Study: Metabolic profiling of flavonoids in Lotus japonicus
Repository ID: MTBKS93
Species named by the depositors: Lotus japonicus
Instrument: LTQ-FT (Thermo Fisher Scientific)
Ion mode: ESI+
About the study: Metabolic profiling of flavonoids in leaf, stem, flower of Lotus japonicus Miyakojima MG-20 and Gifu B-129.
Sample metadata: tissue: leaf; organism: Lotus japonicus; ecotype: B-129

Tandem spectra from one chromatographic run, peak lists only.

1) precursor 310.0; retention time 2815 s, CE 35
mass=202.0; i=16
mass=203.9; i=26
mass=244.0; i=37
mass=245.0; i=26
mass=246.0; i=74
mass=246.9; i=25
mass=267.8; i=71
mass=280.9; i=17
mass=281.9; i=100
mass=282.8; i=14

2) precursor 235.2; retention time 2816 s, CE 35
mass=86.0; i=100
mass=87.0; i=6

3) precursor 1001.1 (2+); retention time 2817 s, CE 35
mass=897.8; i=43
mass=898.3; i=54
mass=906.9; i=84
mass=907.3; i=56
mass=907.6; i=50
mass=947.3; i=52
mass=947.5; i=56
mass=947.9; i=55
mass=956.4; i=73
mass=956.8; i=100

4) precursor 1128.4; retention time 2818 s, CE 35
mass=847.9; i=5
mass=997.5; i=5
mass=1066.7; i=5
mass=1067.7; i=12
mass=1068.5; i=100
mass=1069.6; i=23
mass=1075.0; i=10
mass=1075.4; i=5
mass=1107.0; i=10
mass=1108.6; i=28

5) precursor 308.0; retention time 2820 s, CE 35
mass=174.9; i=11
mass=176.9; i=10
mass=201.8; i=37
mass=208.0; i=9
mass=209.0; i=14
mass=243.9; i=85
mass=244.9; i=28
mass=265.8; i=64
mass=279.9; i=100
mass=280.9; i=14

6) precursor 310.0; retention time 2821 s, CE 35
mass=176.9; i=18
mass=203.9; i=19
mass=208.9; i=11
mass=244.0; i=32
mass=245.0; i=21
mass=246.0; i=66
mass=246.9; i=14
mass=267.9; i=53
mass=280.9; i=12
mass=281.9; i=100

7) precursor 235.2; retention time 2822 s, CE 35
mass=85.9; i=100
mass=87.0; i=6

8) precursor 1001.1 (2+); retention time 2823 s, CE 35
mass=898.0; i=70
mass=898.3; i=61
mass=906.9; i=99
mass=907.2; i=69
mass=907.5; i=75
mass=907.8; i=45
mass=947.9; i=54
mass=956.3; i=73
mass=956.7; i=100
mass=957.4; i=43

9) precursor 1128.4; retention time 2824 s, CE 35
mass=997.5; i=5
mass=1067.5; i=15
mass=1067.7; i=13
mass=1068.6; i=100
mass=1069.6; i=24
mass=1075.2; i=6
mass=1098.6; i=4
mass=1098.8; i=3
mass=1108.6; i=28
mass=1109.6; i=5

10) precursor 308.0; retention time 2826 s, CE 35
mass=174.9; i=10
mass=176.9; i=10
mass=201.8; i=33
mass=207.9; i=7
mass=209.0; i=11
mass=243.9; i=89
mass=245.0; i=25
mass=265.8; i=66
mass=279.9; i=100
mass=280.9; i=11

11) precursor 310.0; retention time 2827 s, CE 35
mass=176.9; i=14
mass=201.9; i=14
mass=203.9; i=24
mass=209.0; i=13
mass=244.0; i=33
mass=245.0; i=20
mass=245.9; i=66
mass=246.9; i=16
mass=267.8; i=76
mass=281.9; i=100

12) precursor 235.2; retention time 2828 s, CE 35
mass=85.9; i=100
mass=86.9; i=5
